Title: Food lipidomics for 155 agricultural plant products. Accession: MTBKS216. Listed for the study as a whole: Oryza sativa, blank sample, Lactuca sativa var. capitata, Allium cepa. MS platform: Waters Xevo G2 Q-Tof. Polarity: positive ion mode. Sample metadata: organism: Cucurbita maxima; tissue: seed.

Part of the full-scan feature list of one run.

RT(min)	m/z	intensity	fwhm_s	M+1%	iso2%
7.41	1034.891	7.7e2	27	92	-
7.41	920.958	6.6e2	9	-	-
7.45	940.731	1.9e3	13	-	-
7.45	925.747	1.1e3	21	-	-
7.45	985.842	7.0e2	23	-	-
7.48	1030.843	2.6e3	15	-	-
7.48	970.812	1.4e3	12	50	-
7.48	1034.876	1.4e3	21	50	-
7.48	992.853	3.3e2	23	-	-
7.51	698.659	2.3e3	17	-	-
7.51	985.813	1.4e3	16	-	-
7.51	171.148	1.1e3	22	-	-
7.51	103.113	9.8e2	27	-	-
7.51	195.125	7.7e2	33	-	-
7.51	102.091	6.4e2	16	-	-
7.51	1007.815	5.1e2	16	-	-
7.51	753.690	4.5e2	21	-	-
7.51	740.659	3.2e2	19	-	-
7.51	950.804	2.7e2	12	-	-
7.55	170.130	2.1e3	16	-	-
7.55	691.503	8.6e2	40	-	-
7.55	114.093	7.2e2	20	-	-
7.55	710.477	5.7e2	41	-	-
7.59	427.378	1.5e3	54	36	-
7.59	706.610	1.3e3	12	-	-
7.59	129.102	1.0e3	41	-	-
7.59	241.202	9.9e2	21	-	-
7.59	519.291	8.6e2	8	-	-
7.59	139.052	4.6e2	10	-	-
7.59	179.069	2.7e2	14	-	-
7.62	720.621	2.5e3	10	-	-
7.62	228.195	1.6e3	25	-	-
7.62	752.677	1.2e3	25	-	-
7.62	420.321	1.2e3	14	-	-
7.62	399.350	7.3e2	35	-	-
7.62	718.539	7.1e2	25	-	-
7.65	949.837	1.9e3	10	-	-
7.65	878.779	1.7e3	6	-	-
7.65	712.481	1.2e3	19	-	-
7.65	962.796	9.0e2	18	-	-
7.65	716.524	8.4e2	43	-	-
7.65	847.740	6.6e2	10	-	-
7.65	199.168	5.4e2	22	-	-
7.65	759.572	3.1e2	14	-	-
7.69	910.797	1.8e3	19	-	-
7.69	117.089	5.0e2	27	-	-
7.72	121.123	2.2e3	54	-	-
7.72	778.690	2.1e3	10	50	-
7.72	972.834	1.8e3	14	-	-
7.72	1006.860	1.8e3	12	-	-
7.72	740.670	1.7e3	12	39	-
7.72	1032.838	1.4e3	14	-	-
7.72	241.207	8.2e2	16	-	-
7.72	193.143	8.0e2	33	-	-
7.72	920.662	5.4e2	14	-	-
7.75	923.753	2.1e3	12	-	-
7.75	926.786	1.7e3	31	43	-
7.75	990.851	1.3e3	12	45	-
7.75	952.788	1.1e3	29	-	-
7.75	691.515	9.6e2	16	70	-
7.75	938.835	9.2e2	22	-	-
7.75	918.667	9.1e2	10	-	-
7.79	986.830	1.8e3	16	-	-
7.79	939.738	1.4e3	12	-	-
7.79	427.370	1.3e3	35	-	-
7.79	923.731	1.1e3	14	-	-
7.79	941.735	1.1e3	19	-	-
7.79	865.507	9.7e2	8	-	-
7.79	103.111	9.2e2	16	-	-
7.79	689.503	8.0e2	20	-	-
7.79	913.777	7.4e2	18	-	-
7.79	712.493	6.8e2	21	-	-
7.83	916.659	1.8e3	17	-	-
7.83	251.184	1.3e3	52	-	-
7.83	228.199	1.1e3	25	-	-
7.83	279.157	8.7e2	39	-	-
7.83	973.829	7.5e2	12	-	-
7.83	940.758	6.7e2	12	-	-
7.85	170.128	2.4e3	29	-	-
7.85	928.790	2.2e3	6	-	-
7.85	804.700	1.2e3	12	-	-
7.85	926.771	9.7e2	24	-	-
7.85	768.676	8.3e2	18	-	-
7.85	111.092	3.8e2	16	-	-
7.89	722.642	2.6e3	12	-	-
7.89	889.669	2.5e3	14	-	-
7.96	1011.836	2.1e3	6	-	-
7.96	878.736	8.8e2	17	-	-
7.96	969.791	8.4e2	10	-	-
7.96	149.025	6.5e2	15	-	-
7.99	690.504	2.4e3	39	-	-
7.99	688.491	2.0e3	54	-	-
7.99	832.723	1.3e3	15	-	-
7.99	963.855	1.1e3	29	-	-
7.99	129.105	7.8e2	12	-	-
7.99	953.805	5.9e2	15	-	-
8.03	149.925	1.4e3	16	-	-
8.03	865.519	5.6e2	13	-	-
8.06	768.710	2.5e3	15	-	-
8.06	752.706	1.1e3	9	-	-
8.06	989.864	7.2e2	13	-	-
8.06	195.123	4.4e2	15	-	-
8.10	707.649	2.3e3	6	-	-
8.10	939.763	8.4e2	13	-	-
8.10	893.660	7.1e2	19	-	-
8.13	959.622	1.8e3	6	-	-
8.13	171.149	7.9e2	19	-	-
8.17	795.726	2.2e3	18	-	-
8.17	918.701	1.7e3	12	-	-
8.20	902.733	2.6e3	12	-	-
8.20	879.922	1.6e3	10	-	-
8.20	890.800	5.8e2	16	-	-
8.23	879.961	2.2e3	8	-	-
8.23	903.712	1.8e3	12	-	-
8.23	941.806	1.5e3	14	-	-
8.23	952.821	8.8e2	12	-	-
8.26	971.811	8.4e2	16	-	-
8.30	974.874	2.5e3	8	-	-
8.30	966.829	1.9e3	14	-	-
8.30	980.834	7.7e2	10	-	-
8.33	796.719	2.3e3	10	-	-
8.33	936.825	2.1e3	8	-	-
8.33	690.500	1.6e3	8	-	-
8.33	149.930	1.2e3	19	-	-
8.33	886.662	7.5e2	13	-	-
8.33	309.221	3.7e2	24	-	-
8.37	391.283	2.4e3	10	-	-
8.37	961.850	1.2e3	6	-	-
8.37	188.959	8.6e2	10	-	-
8.40	970.825	1.7e3	22	-	-
8.44	893.698	2.6e3	17	-	-
8.44	917.794	1.1e3	11	-	-
8.44	943.824	1.0e3	15	-	-
8.44	960.829	9.1e2	11	-	-
8.48	599.503	2.6e3	13	-	-
8.48	871.563	2.3e3	11	-	-
8.48	871.611	1.5e3	13	-	-
8.51	946.853	1.6e3	22	-	-
8.55	601.519	2.2e3	8	-	-
8.55	906.789	6.5e2	19	-	-
8.55	973.814	4.9e2	13	-	-
8.59	904.650	8.2e2	11	-	-
8.62	899.256	2.6e3	13	-	-
8.62	953.846	8.2e2	15	-	-
8.66	391.284	2.4e3	11	-	-
8.66	946.836	1.5e3	24	-	-
8.66	954.822	1.3e3	19	-	-
8.69	810.754	2.5e3	15	-	-
8.69	869.700	1.9e3	9	-	-
8.69	972.834	1.6e3	17	-	-
8.69	1004.904	1.6e3	15	-	-
8.80	895.713	9.9e2	15	-	-
8.80	948.822	6.2e2	16	-	-
8.84	859.654	8.3e2	15	-	-
8.87	903.557	1.9e3	11	-	-
8.87	884.923	5.7e2	15	-	-
8.91	900.018	2.4e3	9	-	-
8.95	883.403	1.9e3	11	-	-
8.95	905.078	1.2e3	13	-	-
8.95	898.938	7.5e2	11	-	-
8.98	970.832	2.6e3	11	-	-
8.98	896.777	1.9e3	24	-	-
8.98	907.789	1.3e3	13	-	-
8.98	691.626	1.0e3	13	-	-
8.98	984.863	7.5e2	13	-	-
8.98	599.497	7.1e2	9	-	-
9.02	956.852	2.2e3	10	-	-
9.02	897.771	1.9e3	26	-	-
9.05	391.286	2.5e3	17	26	-
9.05	974.863	2.2e3	17	73	-
9.05	149.931	1.5e3	15	-	-
9.05	690.501	1.0e3	15	-	-
9.09	888.605	1.7e3	11	-	-
9.09	190.959	1.0e3	26	-	-
9.09	129.101	7.1e2	10	-	-
9.12	961.855	7.9e2	9	-	-
9.12	251.185	7.5e2	26	-	-
9.12	796.742	7.2e2	13	-	-
9.12	228.199	4.7e2	15	-	-
9.16	693.636	2.5e3	7	-	-
9.16	578.525	2.4e3	9	-	-
9.16	968.672	2.3e3	9	-	-
9.20	947.843	1.8e3	21	58	-
9.23	575.509	1.5e3	8	-	-
9.23	876.179	1.4e3	15	-	-
9.27	886.525	1.7e3	11	-	-
9.27	912.719	1.1e3	11	-	-
9.27	1046.699	9.7e2	13	-	-
9.30	885.324	1.5e3	15	-	-
9.30	908.639	1.4e3	8	-	-
9.30	987.864	6.9e2	19	-	-
9.34	902.045	2.4e3	11	-	-
9.34	605.548	1.3e3	13	-	-
9.34	901.895	1.3e3	13	-	-
9.34	887.805	1.0e3	17	-	-
9.37	838.781	1.7e3	15	75	-
9.37	190.954	1.4e3	7	-	-
9.37	976.853	1.3e3	19	-	-
9.37	1013.867	5.6e2	15	-	-
9.37	986.856	5.4e2	11	-	-
9.41	427.370	8.3e2	23	-	-
9.41	924.766	7.7e2	13	-	-
9.44	822.752	9.8e2	15	-	-
9.44	810.758	9.3e2	13	-	-
9.44	928.100	8.0e2	6	-	-
9.44	149.024	7.6e2	15	-	-
9.48	950.763	1.8e3	8	-	-
9.48	851.800	1.2e3	19	-	-
9.48	935.781	9.9e2	8	-	-
9.48	228.193	9.7e2	12	-	-
9.48	794.730	4.9e2	17	-	-
9.51	1002.884	1.2e3	21	-	-
9.51	824.758	1.1e3	17	-	-
9.51	716.528	7.2e2	15	-	-
9.51	863.785	3.7e2	10	-	-
9.55	690.498	2.6e3	15	-	-
9.55	789.644	8.5e2	10	-	-
9.58	424.401	8.2e2	12	-	-
9.58	279.163	4.5e2	15	-	-
9.58	309.227	4.0e2	34	-	-
9.62	955.864	2.3e3	16	-	-
9.62	862.788	2.0e3	6	-	-
9.62	969.689	2.0e3	8	-	-
9.62	190.964	9.9e2	31	-	-
9.62	188.962	8.6e2	10	-	-
9.62	720.686	8.4e2	15	-	-
9.62	689.489	7.0e2	23	-	-
9.65	888.539	1.6e3	15	-	-
9.65	888.782	8.6e2	26	-	-
9.69	905.516	2.6e3	12	-	-
9.69	888.315	8.4e2	12	-	-
9.69	889.807	7.6e2	8	-	-
9.72	909.761	2.2e3	16	-	-
9.72	888.488	8.6e2	8	-	-
9.72	978.888	6.0e2	29	-	-
9.75	975.874	2.1e3	14	58	-
9.75	978.866	9.6e2	14	63	-
9.75	990.918	5.7e2	14	-	-
9.75	1005.886	5.5e2	14	-	-
9.75	976.831	4.1e2	16	-	-
9.78	912.790	7.3e2	14	-	-
9.81	980.862	1.6e3	6	-	-
9.81	896.787	8.8e2	20	-	-
9.81	1015.881	7.3e2	12	65	-
9.85	988.868	1.0e3	16	-	-
9.85	237.170	5.1e2	14	-	-
9.85	151.100	3.8e2	14	-	-
9.89	1000.894	1.9e3	8	-	-
9.89	691.510	1.6e3	16	-	-
9.89	824.765	9.7e2	23	-	-
9.89	929.837	9.4e2	10	-	-
9.92	228.196	1.7e3	30	-	-
9.92	708.661	1.6e3	8	-	-
9.92	696.662	1.6e3	10	-	-
9.92	279.160	1.2e3	29	-	-
9.92	851.784	1.1e3	8	-	-
9.92	796.738	8.4e2	36	-	-
9.92	1044.909	7.6e2	14	-	-
9.92	1004.884	7.5e2	21	-	-
9.92	195.127	5.2e2	13	-	-
9.92	808.720	3.7e2	11	-	-
9.95	1026.894	1.7e3	8	-	-
9.95	188.958	1.6e3	61	-	-
9.95	149.024	1.4e3	26	-	-
9.95	427.373	1.2e3	34	-	-
9.95	836.769	8.9e2	37	-	-
9.95	395.364	5.9e2	8	-	-
9.95	1030.916	5.5e2	11	-	-
9.95	710.477	5.5e2	35	-	-
9.99	985.889	1.4e3	19	43	-
9.99	114.093	5.3e2	19	-	-
9.99	825.753	4.6e2	15	-	-
9.99	163.132	2.9e2	13	-	-
10.01	850.769	1.5e3	9	-	-
10.01	928.837	1.4e3	18	-	-
10.01	810.750	1.0e3	18	-	-
10.01	1072.936	1.0e3	11	-	-
10.01	794.717	8.2e2	31	45	-
10.01	399.342	7.8e2	26	-	-
10.01	820.739	6.8e2	13	-	-
10.01	768.703	5.1e2	11	-	-
10.01	371.316	4.3e2	15	-	-
10.01	119.090	4.2e2	13	-	-
10.04	722.679	1.9e3	7	-	-
10.04	782.707	7.1e2	18	-	-
10.04	517.299	6.7e2	28	-	-
10.04	838.778	6.0e2	18	-	-
10.04	371.311	4.5e2	19	-	-
10.07	519.295	5.7e2	15	-	-
10.07	237.175	4.4e2	15	-	-
10.11	688.485	1.5e3	70	38	-
10.11	822.741	1.4e3	9	-	-
10.11	692.515	1.1e3	9	-	-
10.11	714.500	9.4e2	23	-	-
10.11	994.881	9.0e2	13	-	-
10.11	712.491	8.8e2	33	-	-
10.11	862.810	7.4e2	13	-	-
10.11	117.094	4.7e2	24	-	-
10.14	977.890	2.1e3	14	-	-
10.14	990.906	9.2e2	10	-	-
10.17	856.805	2.1e3	8	-	-
10.17	931.824	5.8e2	21	-	-
10.17	129.098	5.0e2	16	-	-
10.21	933.682	2.4e3	10	-	-
10.21	1005.909	3.3e2	24	-	-
10.24	1126.990	1.6e3	16	-	-
10.24	251.181	1.3e3	16	-	-
10.24	1020.910	9.4e2	14	-	-
10.28	1062.956	2.2e3	12	-	-
10.28	939.822	1.9e3	10	-	-
10.28	1006.900	8.0e2	12	-	-
10.28	114.091	7.4e2	13	-	-
10.28	1016.918	7.0e2	10	-	-
10.28	811.746	4.7e2	13	-	-
10.28	1032.894	3.3e2	11	-	-
10.28	195.124	3.0e2	28	-	-
10.31	716.518	1.1e3	18	-	-
10.31	941.850	9.9e2	11	-	-
10.31	914.790	9.7e2	15	-	-
10.31	895.866	9.1e2	11	-	-
10.31	279.155	5.9e2	15	-	-
10.35	872.774	2.0e3	26	-	-
10.35	691.499	1.0e3	11	-	-
10.35	782.732	5.0e2	14	-	-
10.37	1088.988	1.0e3	8	-	-
10.37	193.146	7.4e2	26	-	-
10.37	821.751	6.3e2	10	-	-
10.39	875.799	9.7e2	24	-	-
10.39	163.135	3.3e2	11	-	-
10.39	766.690	2.7e2	19	-	-
10.39	393.286	2.7e2	9	-	-
10.42	996.891	2.2e3	6	-	-
10.42	427.377	2.0e3	22	-	-
10.42	149.024	1.3e3	36	-	-
10.42	822.753	1.2e3	22	61	106
10.42	151.095	8.2e2	15	-	-
10.42	820.739	6.9e2	24	-	-
10.42	806.723	6.7e2	11	-	-
10.42	879.839	5.2e2	18	-	-
10.42	477.369	4.1e2	50	-	-
10.42	695.459	3.5e2	9	-	-
10.42	890.810	3.4e2	11	-	-
10.42	853.798	3.0e2	15	-	-
10.43	147.933	2.0e3	73	-	-
10.43	849.765	1.8e3	7	-	-
10.43	909.846	8.5e2	3	-	-
10.43	928.834	6.8e2	8	-	-
10.43	119.091	6.0e2	9	-	-
10.43	717.517	5.3e2	21	-	-
10.43	371.319	4.8e2	15	-	-
10.43	610.536	4.1e2	11	-	-
10.43	111.093	3.2e2	9	-	-
10.45	850.784	1.8e3	23	-	-
10.45	1028.937	1.5e3	7	-	-
10.45	129.103	1.1e3	24	-	-
10.45	1061.000	9.3e2	7	-	-
10.45	1102.010	6.6e2	5	-	-
10.45	907.872	6.4e2	9	-	-
10.45	809.725	5.9e2	6	-	-
10.45	102.093	5.2e2	22	-	-
10.45	837.787	4.3e2	17	-	-
10.45	879.803	4.2e2	13	-	-
10.46	1058.974	2.3e3	11	-	-
10.46	1012.926	1.9e3	8	-	-
10.46	1054.925	1.4e3	8	85	-
10.46	241.204	1.4e3	60	-	-
10.46	188.957	9.7e2	9	-	-
10.46	889.790	9.2e2	8	-	-
10.46	879.824	8.3e2	22	-	-
10.46	768.695	7.8e2	16	-	-
10.46	862.782	4.8e2	16	-	-
10.46	428.380	4.1e2	9	-	-
10.46	518.296	3.4e2	18	-	-
10.49	985.756	1.6e3	8	-	-
10.49	820.755	7.6e2	13	-	-
10.49	207.159	5.0e2	15	-	-
10.49	311.160	3.8e2	16	-	-
10.52	1130.027	1.6e3	9	-	-
10.52	420.323	1.4e3	22	-	-
10.52	952.855	1.0e3	7	-	-
10.52	409.383	8.4e2	8	-	-
10.52	796.722	6.5e2	18	-	-
10.52	864.790	5.2e2	13	-	-
10.55	913.807	1.3e3	13	-	-
10.55	139.052	5.3e2	16	-	-
10.55	444.404	4.9e2	10	-	-
10.55	1017.928	4.7e2	9	-	-
10.58	1013.916	2.3e3	11	99	-
10.58	688.495	1.3e3	48	-	-
10.58	911.850	1.0e3	13	-	-
10.58	1157.043	9.9e2	10	-	-
10.58	810.752	7.1e2	28	61	-
10.58	179.069	4.1e2	24	-	-
10.58	715.505	3.8e2	13	-	-
10.61	1005.902	1.2e3	12	-	-
10.61	873.753	1.1e3	10	-	-
10.61	193.141	6.2e2	16	-	-
10.61	930.858	5.2e2	19	-	-
10.61	958.889	5.1e2	8	-	-
10.61	834.764	4.0e2	18	-	-
